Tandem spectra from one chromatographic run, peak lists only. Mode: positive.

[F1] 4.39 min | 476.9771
211.0795|100 239.0526|59 213.0996|56 323.1041|39 205.0764|38 175.0838|38 129.9847|36 306.0871|35 340.1702|32 157.8939|32

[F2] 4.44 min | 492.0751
260.1393|100 147.0547|51 175.0488|45 149.0666|44 298.1515|42 192.0733|41 490.2988|39 95.0677|35 170.0587|35 204.0821|33

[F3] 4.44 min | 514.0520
261.1065|100 282.1302|59 215.0448|51 267.0250|50 237.0713|48 183.0706|43 382.1864|43 194.0367|42 227.0771|42 409.2310|41

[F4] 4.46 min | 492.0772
260.1384|100 175.0500|50 147.0539|45 192.0746|30 188.0710|25 121.0742|20 261.1388|20 149.0743|16 245.0714|13 146.0913|13

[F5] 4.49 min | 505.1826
329.8357|100 240.0807|95 276.9005|76 407.1639|76 270.0056|69 337.7516|69 148.0463|68 216.2342|66 303.0027|66 371.2198|64

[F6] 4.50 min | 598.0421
511.1585|100 513.1432|64 264.0574|53 252.0515|49 258.0899|41 411.0901|41 454.0964|41 242.0379|36 426.0973|35 512.1552|30

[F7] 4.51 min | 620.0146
582.2739|100 244.8252|83 462.1829|83 271.2072|77 129.9892|72 434.8725|72 171.1140|70 219.0677|70 603.2986|70 328.1679|68

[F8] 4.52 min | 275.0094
215.0687|100 216.0791|54 188.0917|26 178.0880|24 241.7520|23 217.0926|22 251.0616|22 218.9881|20 229.0893|20 145.0084|19

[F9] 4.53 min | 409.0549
135.0544|100 107.0586|39 219.0646|29 353.0992|29 231.0629|26 210.7873|23 221.7653|23 226.0029|21 106.8595|21 309.1202|21

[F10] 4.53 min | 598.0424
258.0926|100 511.1742|83 511.1381|67 456.0869|63 454.0926|60 266.0532|58 218.0995|56 513.1568|55 413.0806|54 584.2107|54

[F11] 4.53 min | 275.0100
215.0650|100 216.0825|82 145.0611|61 157.9863|50 159.0775|50 187.0695|44 216.9488|39 137.0231|35 147.1106|35 188.0753|34

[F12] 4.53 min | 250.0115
192.0815|100 191.0744|66 230.9274|47 165.0699|45 215.0417|45 170.0508|44 193.0926|44 167.0741|40 180.0775|39 220.0794|38

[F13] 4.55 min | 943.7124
323.2147|100 757.3803|100 201.1224|98 648.2994|98 424.9725|93 433.0439|91 107.9630|89 385.8717|89 468.2224|89 144.0680|87

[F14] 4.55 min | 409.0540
136.0619|100 233.2013|58 107.0631|56 135.0537|55 257.0666|54 262.1202|53 259.0584|52 263.1233|51 274.1221|50 95.0036|45

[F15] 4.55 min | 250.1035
191.0731|100 128.0495|73 193.1199|65 175.9273|60 192.0834|60 218.9379|57 233.0736|53 113.9648|52 158.1164|52 163.0443|51

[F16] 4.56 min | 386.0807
151.0569|100 173.0590|95 184.9928|88 343.2602|88 179.1280|84 198.0520|82 386.0750|80 180.1363|79 292.9947|75 116.0651|71

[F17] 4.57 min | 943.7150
102.0713|100 133.9835|98 460.9557|91 107.9643|84 325.1104|75 287.0095|73 733.0735|73 135.0015|71 498.4936|71 552.3266|71

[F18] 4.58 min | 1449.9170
529.3477|100 530.3500|35 531.3493|14 943.9838|8 1123.5549|7 673.1205|6 547.3716|5 945.0042|5 300.0823|5 530.1581|5

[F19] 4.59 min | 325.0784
234.1470|100 241.1674|42 155.0036|41 235.1506|41 205.1048|35 98.9844|35 136.0689|33 206.0865|33 231.1392|33 141.0076|32

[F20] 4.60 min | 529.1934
311.2585|100 261.0645|96 447.1982|96 334.8682|95 386.1495|95 355.0115|86 255.0698|80 328.0309|73 95.0172|71 255.0126|71

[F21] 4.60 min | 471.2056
231.0633|100 191.1805|77 147.1155|72 167.0844|66 469.1577|60 121.1214|58 205.1818|56 469.2439|56 119.0864|54 146.0769|54

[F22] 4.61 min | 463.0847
189.1017|100 355.1653|85 158.9308|67 423.2226|59 334.8573|54 188.0808|53 123.9436|52 393.6517|52 161.0909|51 190.1033|51

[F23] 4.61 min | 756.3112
251.1766|100 530.3291|94 250.1792|75 529.3480|68 465.9688|61 135.0053|57 251.1499|48 527.0603|47 740.5667|45 531.1577|43

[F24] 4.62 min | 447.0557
204.0858|100 303.0063|91 167.9242|83 281.6936|67 445.2518|64 195.0943|62 429.1847|60 343.2016|57 410.9762|47 218.8645|45

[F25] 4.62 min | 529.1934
348.9887|100 386.4744|79 245.0714|70 196.0602|67 273.1380|65 123.1185|63 391.1838|63 438.2869|63 383.9236|60 527.4033|60

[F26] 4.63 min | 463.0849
189.1019|100 146.0595|75 250.1837|41 399.1241|38 134.0597|35 148.0833|35 98.9033|33 458.3957|33 245.1220|32 231.1087|31

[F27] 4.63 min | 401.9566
131.0762|100 166.0428|81 119.0843|53 147.0431|53 195.0082|52 139.0247|50 154.0364|47 309.0190|47 284.2380|46 288.1943|45

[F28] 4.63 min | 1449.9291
529.3457|100 530.3514|38 447.2026|17 612.0362|14 533.8722|13 982.7105|12 486.2088|12 1113.8699|12 112.9876|10 460.3195|10

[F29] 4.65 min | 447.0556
255.1146|100 231.2424|86 157.0273|84 445.2815|84 437.2877|82 222.9765|80 259.0941|80 256.1010|70 271.1518|68 223.1311|66

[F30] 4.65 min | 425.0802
241.0855|100 251.1880|55 373.9978|54 269.0975|53 226.9587|43 289.0668|42 265.1032|39 130.9965|38 237.1051|38 271.1026|38

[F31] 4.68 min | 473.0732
259.0910|100 250.1729|70 215.0984|44 247.1791|39 271.0370|36 380.0068|34 109.0994|33 309.0716|33 250.1418|32 142.9190|31

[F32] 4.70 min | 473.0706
250.1776|100 259.0913|68 154.9418|48 216.1202|45 217.1484|45 233.0101|43 325.1752|42 335.0469|42 140.9628|40 243.9480|40

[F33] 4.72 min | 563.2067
353.8502|100 377.0368|89 259.0940|85 371.2392|85 380.0494|78 239.1628|72 324.6802|72 451.4806|70 221.8396|69 335.2291|69

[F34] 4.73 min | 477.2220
250.1762|100 251.1848|41 125.9637|29 132.0510|24 249.2297|23 255.8939|19 343.1717|19 114.0925|19 279.0941|18 119.0908|18

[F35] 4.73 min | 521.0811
265.0929|100 266.1035|36 273.1611|19 293.2131|19 294.0884|19 519.1946|19 386.9793|18 130.0914|18 141.1046|18 147.0238|18

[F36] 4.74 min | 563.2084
560.0716|100 343.1459|95 561.3204|86 544.4457|76 228.1956|73 430.0674|73 440.0344|71 447.6993|71 389.2613|70 453.4067|68

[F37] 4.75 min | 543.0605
446.1628|100 400.1528|78 498.9922|50 372.1063|43 117.0917|41 265.0901|41 541.2183|40 304.0778|38 320.9112|37 402.1796|37

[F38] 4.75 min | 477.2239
250.1766|100 251.1755|22 351.2081|12 265.1873|11 316.0347|11 349.8816|10 227.8199|10 316.0665|10 196.9474|9 241.0841|9

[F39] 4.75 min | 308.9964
252.0504|100 267.0724|77 183.0568|58 125.8877|34 146.0216|33 160.0519|33 197.0057|32 195.0913|30 165.0813|29 208.9364|28

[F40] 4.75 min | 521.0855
265.0947|100 293.0944|32 130.0528|25 213.0473|23 377.9648|22 116.0738|22 144.0753|22 146.0229|22 392.1764|21 480.4724|21

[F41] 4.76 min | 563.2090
557.3101|100 343.1555|96 260.0623|88 155.0607|74 545.9698|69 250.1889|68 187.0886|67 413.0849|67 214.0943|64 215.1323|63

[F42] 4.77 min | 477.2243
250.1757|100 251.1797|24 220.9955|19 309.1834|14 222.1509|11 316.2646|11 134.9992|11 252.1887|10 475.3383|10 121.0689|10

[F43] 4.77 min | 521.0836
265.0974|100 208.2149|38 424.4478|34 455.9402|33 163.0498|32 457.2415|31 268.1905|30 342.9324|30 262.0804|28 293.0985|28

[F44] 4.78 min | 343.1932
240.2317|100 241.2285|27 222.0887|13 126.0285|12 183.1695|10 109.1035|9 202.0155|9 239.2520|8 95.0827|8 282.1376|8

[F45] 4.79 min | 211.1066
152.0580|100 165.0702|85 167.0837|58 141.0668|57 167.1003|52 107.0515|42 167.0408|42 167.0901|39 164.8845|36 171.0803|36

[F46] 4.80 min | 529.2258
140.1393|100 112.0755|91 483.3713|71 327.9590|68 114.0415|58 160.9900|57 319.0991|57 257.0620|53 197.0647|49 222.9140|48

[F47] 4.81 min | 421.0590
391.1779|100 182.1213|49 325.9617|48 167.0794|46 240.1117|46 123.0412|41 256.1200|37 392.1567|37 392.1843|34 223.0953|33

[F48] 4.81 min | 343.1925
240.2323|100 222.0798|40 151.0571|35 165.1581|33 197.0089|33 213.0619|32 183.1724|31 241.2366|31 97.9929|27 325.2291|26

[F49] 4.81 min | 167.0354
152.0616|100 165.0689|76 128.0623|24 129.0674|13 165.0353|13 150.0510|13 163.0518|13 109.0620|12 164.0626|11 115.0554|10

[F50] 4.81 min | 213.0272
152.0611|100 107.0487|53 165.0684|44 166.0788|38 135.0420|34 167.0840|30 195.0721|23 123.9879|21 141.0762|20 152.0126|19

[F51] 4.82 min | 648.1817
250.1771|100 391.1710|69 422.1892|27 392.1679|25 470.2752|19 463.0822|17 179.9388|16 220.7678|16 184.0927|16 323.1399|16

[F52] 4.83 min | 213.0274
165.0703|100 152.0620|74 167.0860|55 135.0439|34 153.0647|23 166.0759|22 107.0494|21 129.0606|13 151.0562|12 168.0868|12

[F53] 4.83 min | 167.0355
152.0610|100 165.0693|77 128.0622|26 151.0496|25 153.0623|21 115.0549|20 127.0606|16 164.0626|16 141.0644|15 102.0413|14

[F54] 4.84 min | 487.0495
263.0978|100 167.0857|78 196.0992|76 264.8893|76 266.1996|71 184.1278|68 347.1916|68 371.1242|65 261.1451|63 383.8068|62

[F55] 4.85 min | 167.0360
165.0689|100 152.0623|66 115.0523|27 151.0529|27 128.0625|20 141.0692|16 163.0548|16 126.0509|15 125.9213|14 164.0601|14

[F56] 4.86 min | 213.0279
152.0622|100 167.0836|99 165.0701|65 107.0510|38 135.0458|23 153.0656|20 166.0747|20 168.0547|17 108.0583|15 154.0636|14

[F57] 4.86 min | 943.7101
257.0508|100 462.1492|65 501.1199|51 319.0175|40 246.1071|39 460.1472|38 423.1657|36 492.4917|36 934.1132|36 633.8789|35

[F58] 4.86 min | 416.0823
219.1017|100 276.1212|70 259.0966|67 370.1932|56 231.1038|39 220.1012|31 124.1143|28 230.2809|25 313.2072|25 134.0874|19

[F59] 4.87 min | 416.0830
219.1020|100 276.1196|77 370.1985|56 231.0984|55 201.0944|34 220.1024|31 371.2011|30 203.1070|23 277.1237|22 145.0962|17

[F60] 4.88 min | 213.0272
165.0712|100 128.0631|53 152.0602|49 139.9579|43 127.9550|41 153.0227|40 183.0894|39 135.0453|37 169.0867|35 144.0800|33

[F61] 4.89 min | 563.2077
561.3505|100 256.1103|43 146.0937|43 213.0676|41 280.8656|41 145.0156|36 367.1472|33 476.1282|33 241.1180|32 297.9348|32

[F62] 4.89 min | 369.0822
256.1089|100 241.0807|52 185.1099|49 144.0811|48 240.1126|45 211.0848|32 238.0979|31 324.1706|31 268.1065|23 254.1276|22

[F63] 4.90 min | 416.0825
370.2031|100 276.1220|86 203.1107|68 219.0956|47 297.9794|43 125.0272|40 218.0878|39 371.1944|36 277.1124|35 117.9121|34

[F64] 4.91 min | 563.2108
561.3555|100 482.7827|48 351.0512|45 328.1426|43 372.8743|43 433.7774|42 135.0017|37 306.8534|34 551.4755|33 326.1842|32

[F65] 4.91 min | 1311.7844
391.1700|100 392.1766|56 336.0929|18 382.6609|18 312.8370|17 826.1577|16 200.7923|15 774.1451|15 656.1067|15 383.1321|14

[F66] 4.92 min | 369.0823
240.1124|100 185.1058|90 256.1061|88 296.1739|87 144.0799|83 211.0856|44 241.0823|38 156.0785|35 257.1135|33 324.1709|32

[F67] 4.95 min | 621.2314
271.8174|100 568.9713|95 555.0668|84 459.0139|79 221.0548|78 618.3655|78 516.5814|76 251.1280|71 388.8414|71 175.0258|69

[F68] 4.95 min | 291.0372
203.0682|100 190.0541|54 186.9254|39 145.0625|37 141.0006|35 119.0843|29 175.0759|26 177.0513|26 204.0773|25 115.0490|24

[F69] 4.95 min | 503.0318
324.1712|100 156.9550|33 300.8899|31 256.1110|29 240.1096|28 130.9760|27 185.9254|27 341.0114|26 296.1702|25 359.9941|25

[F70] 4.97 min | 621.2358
222.1451|100 428.9909|69 563.3719|66 378.8205|64 535.9482|63 254.2537|60 401.1904|60 508.5473|60 445.2771|59 615.3352|57

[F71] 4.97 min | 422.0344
243.1050|100 241.0992|96 216.1115|77 284.1375|75 141.0573|52 173.0644|52 244.1049|47 213.1039|45 214.1090|45 215.1092|44

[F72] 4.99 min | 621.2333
337.6968|100 580.3834|98 487.6976|92 333.0388|86 448.8749|81 483.2466|80 175.1337|77 493.8438|77 383.9938|75 449.2925|75

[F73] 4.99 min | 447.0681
354.6816|100 312.0948|91 276.8774|78 133.0660|75 125.9748|64 128.0631|63 334.1403|60 327.0836|57 308.1693|55 170.0405|54

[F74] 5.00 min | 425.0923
284.1378|100 312.1342|30 241.0993|28 313.1389|27 285.1364|25 217.0834|23 215.1118|23 198.0927|17 174.0927|15 213.1021|14

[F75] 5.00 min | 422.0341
284.1383|100 243.1048|57 217.0878|42 288.1304|41 215.1080|36 312.1344|29 216.1104|22 218.0967|22 244.1025|22 187.1170|19

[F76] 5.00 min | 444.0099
288.0422|100 254.9269|96 187.0369|84 148.0827|82 206.0980|82 300.0824|79 338.1907|72 252.0967|70 305.7215|70 352.1486|68

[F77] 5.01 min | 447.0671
238.9997|100 374.0747|100 231.1243|98 291.9569|96 265.0934|93 310.1046|91 311.1042|91 381.3076|91 445.3149|91 445.2645|89

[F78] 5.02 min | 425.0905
284.1378|100 312.1324|64 241.0988|50 285.1432|27 244.1061|25 174.0896|25 215.1162|23 241.1335|18 269.0887|15 217.0858|15

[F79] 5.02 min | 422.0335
284.1377|100 243.1037|34 312.1352|34 215.1094|24 135.0429|22 106.0659|22 174.0859|20 217.0818|20 143.0904|19 244.0965|19

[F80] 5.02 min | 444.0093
205.0936|100 154.0710|85 224.9512|85 231.9328|83 266.0989|77 311.0862|77 166.8248|73 328.1104|69 172.0370|67 361.2451|63

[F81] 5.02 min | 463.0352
261.0473|100 282.2083|62 363.1275|57 270.1628|53 171.1037|47 140.9226|45 425.2602|45 235.1294|41 124.1099|34 214.9048|33

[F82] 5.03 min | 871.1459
447.2003|100 448.1920|37 723.1704|14 412.2522|12 414.1415|12 445.8106|11 344.1794|11 446.1595|11 601.1938|11 544.2229|11

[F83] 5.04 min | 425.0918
284.1384|100 285.1400|39 312.1350|37 215.1195|31 241.0969|29 174.0893|24 213.1033|22 199.0830|22 242.1049|19 313.1370|17

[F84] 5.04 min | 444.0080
245.8135|100 383.1596|98 277.0861|88 385.0241|86 263.0493|82 221.0784|80 310.1007|78 436.9087|78 235.9418|74 311.0866|74

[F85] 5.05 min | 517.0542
487.1913|100 257.1200|38 324.1691|33 448.7105|33 123.8306|32 185.1147|31 513.1399|31 256.1016|31 259.0974|31 227.9430|29

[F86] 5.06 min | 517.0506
256.1103|100 240.1095|67 324.1584|61 487.1949|57 488.2116|55 241.1179|49 268.1082|43 185.1065|42 335.0429|42 163.0266|39

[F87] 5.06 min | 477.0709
121.0638|100 163.8509|39 440.2596|37 157.0670|36 250.8881|34 95.0521|34 463.1716|32 122.0657|31 101.9507|30 463.2059|30

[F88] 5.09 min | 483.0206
403.1717|100 240.1085|37 280.8923|30 255.2036|28 312.8477|22 419.5130|22 256.1122|21 357.7317|21 282.1078|21 265.1030|20

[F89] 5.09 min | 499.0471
334.0929|100 305.8885|87 333.8201|82 453.2412|82 282.2215|77 132.9879|76 209.9300|74 180.0990|73 208.0799|64 497.3084|63

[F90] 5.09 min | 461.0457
324.1706|100 256.1078|80 240.1118|73 144.0829|45 185.1077|43 268.1096|42 255.1334|41 254.1281|33 283.1049|31 216.0762|30

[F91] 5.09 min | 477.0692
121.0657|100 252.0970|26 201.1423|20 256.1103|19 434.1838|19 122.0667|18 116.0502|17 324.1566|16 298.9698|16 358.0894|15

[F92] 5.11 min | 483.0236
403.1727|100 185.1082|63 147.9206|50 256.1112|48 296.1727|46 235.0746|43 183.0061|43 129.9803|42 130.0688|40 138.1415|38

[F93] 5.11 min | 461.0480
240.1137|100 256.1076|67 324.1686|49 325.1743|44 144.0787|40 170.0822|27 171.0934|25 298.2995|25 254.1194|23 211.0723|23

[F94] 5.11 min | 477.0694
121.0635|100 256.8852|32 204.0859|31 305.0645|29 185.1149|28 243.9357|28 340.0419|26 156.0885|24 294.0182|24 324.1749|24

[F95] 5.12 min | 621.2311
619.3995|100 421.9343|49 177.0857|39 282.9545|39 286.8210|39 428.9170|39 370.9021|38 345.9098|37 496.9717|36 234.9953|35

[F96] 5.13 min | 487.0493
259.1065|100 171.0621|60 331.9540|49 345.1550|49 267.1585|48 314.1095|47 345.1033|47 265.0902|42 316.8634|41 484.8014|41

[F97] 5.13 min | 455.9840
166.0410|100 229.0860|74 217.0822|53 199.0733|46 131.0726|43 201.0875|41 171.0774|39 130.0610|28 230.0897|28 164.9817|28

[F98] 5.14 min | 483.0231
259.1040|100 256.1097|54 310.1643|41 276.0459|35 338.1398|35 241.0719|33 481.2524|33 324.1677|32 225.0408|29 284.8761|29

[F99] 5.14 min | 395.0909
254.1247|100 185.1047|63 282.1206|45 211.0853|41 393.2158|23 143.0714|22 272.8915|22 144.0811|22 168.0875|19 240.1118|19

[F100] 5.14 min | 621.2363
619.3895|100 292.9748|49 559.4033|47 215.7928|46 264.8311|46 371.8571|45 376.0367|44 618.3112|43 202.8850|39 305.9828|39

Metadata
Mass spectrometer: maXis
Run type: standard
Method: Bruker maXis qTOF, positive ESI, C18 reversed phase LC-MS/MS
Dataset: NIH Natural Products Library
